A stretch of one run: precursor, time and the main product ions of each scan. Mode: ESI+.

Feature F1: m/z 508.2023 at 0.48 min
m/z 103.0550 I 3, m/z 120.0807 I 100, m/z 121.0836 I 10, m/z 131.0489 I 4, m/z 149.0585 I 5, m/z 166.0861 I 78, m/z 167.0891 I 10

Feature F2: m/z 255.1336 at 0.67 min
m/z 84.0814 I 11, m/z 94.0662 I 11, m/z 120.0819 I 9, m/z 133.0889 I 16, m/z 134.0946 I 7, m/z 146.0946 I 9, m/z 148.1110 I 100, m/z 158.0975 I 8, m/z 175.1239 I 20, m/z 176.1048 I 9

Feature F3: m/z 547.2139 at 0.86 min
m/z 118.0667 I 3, m/z 144.0813 I 3, m/z 146.0594 I 14, m/z 159.0923 I 3, m/z 188.0703 I 100, m/z 189.0730 I 13, m/z 205.0969 I 21, m/z 362.0967 I 6, m/z 365.1053 I 98, m/z 366.1052 I 8

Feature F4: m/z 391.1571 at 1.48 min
m/z 150.0908 I 5, m/z 154.0852 I 4, m/z 198.1122 I 5, m/z 216.1231 I 6, m/z 230.1367 I 10, m/z 307.1618 I 5, m/z 309.1815 I 13, m/z 355.1844 I 5, m/z 357.2013 I 4, m/z 391.1581 I 100

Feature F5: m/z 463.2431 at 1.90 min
m/z 119.0488 I 10, m/z 129.1022 I 21, m/z 136.0751 I 100, m/z 137.0790 I 12, m/z 147.0434 I 7, m/z 215.1378 I 13, m/z 239.1130 I 6, m/z 239.1512 I 11, m/z 240.1333 I 11, m/z 299.1393 I 15

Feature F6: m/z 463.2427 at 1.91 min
m/z 101.0708 I 6, m/z 119.0485 I 5, m/z 129.1018 I 18, m/z 136.0750 I 100, m/z 137.0794 I 9, m/z 215.1395 I 14, m/z 239.1485 I 10, m/z 240.1363 I 7, m/z 299.1415 I 6, m/z 367.2102 I 6

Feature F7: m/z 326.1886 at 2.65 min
m/z 72.0817 I 9, m/z 84.0811 I 20, m/z 104.0526 I 21, m/z 129.1016 I 100, m/z 130.1048 I 10, m/z 155.1161 I 10, m/z 189.0697 I 8, m/z 216.1344 I 21, m/z 276.1540 I 13, m/z 315.2037 I 7

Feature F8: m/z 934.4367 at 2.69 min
m/z 429.1986 I 34, m/z 500.2362 I 38, m/z 599.2740 I 25, m/z 599.2995 I 25, m/z 670.3032 I 37, m/z 688.3157 I 46, m/z 746.3579 I 67, m/z 747.3600 I 25, m/z 787.3831 I 50, m/z 934.4354 I 100

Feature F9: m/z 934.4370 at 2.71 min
m/z 429.1990 I 33, m/z 500.2363 I 51, m/z 617.2774 I 24, m/z 670.3038 I 31, m/z 688.3143 I 46, m/z 746.3574 I 64, m/z 747.3601 I 24, m/z 769.3751 I 28, m/z 787.3832 I 43, m/z 934.4368 I 100

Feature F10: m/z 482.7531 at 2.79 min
m/z 130.0491 I 18, m/z 136.0752 I 20, m/z 147.0757 I 60, m/z 181.0977 I 18, m/z 227.1031 I 23, m/z 233.1288 I 17, m/z 244.1289 I 100, m/z 245.1327 I 20, m/z 280.1644 I 22, m/z 377.2181 I 16

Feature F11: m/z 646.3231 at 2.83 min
m/z 155.0809 I 14, m/z 175.1201 I 9, m/z 226.1160 I 7, m/z 244.0915 I 14, m/z 357.1751 I 7, m/z 482.2440 I 7, m/z 527.2967 I 30, m/z 528.2960 I 10, m/z 626.3619 I 7, m/z 644.3731 I 100

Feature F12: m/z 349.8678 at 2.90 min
m/z 72.0817 I 9, m/z 84.0816 I 18, m/z 104.0537 I 10, m/z 110.0701 I 7, m/z 129.1019 I 100, m/z 130.1064 I 7, m/z 155.1174 I 17, m/z 211.1181 I 6, m/z 216.1328 I 17, m/z 347.1941 I 6

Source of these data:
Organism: Bos taurus (cow) with fermenting bacteria
Mass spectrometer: maXis
Run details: material: yogurt; method: C18 reverse phase, positive ESI, maXis Impact; extract: ethanol-water (19:1); brand: Sun Valley Dairy
Title: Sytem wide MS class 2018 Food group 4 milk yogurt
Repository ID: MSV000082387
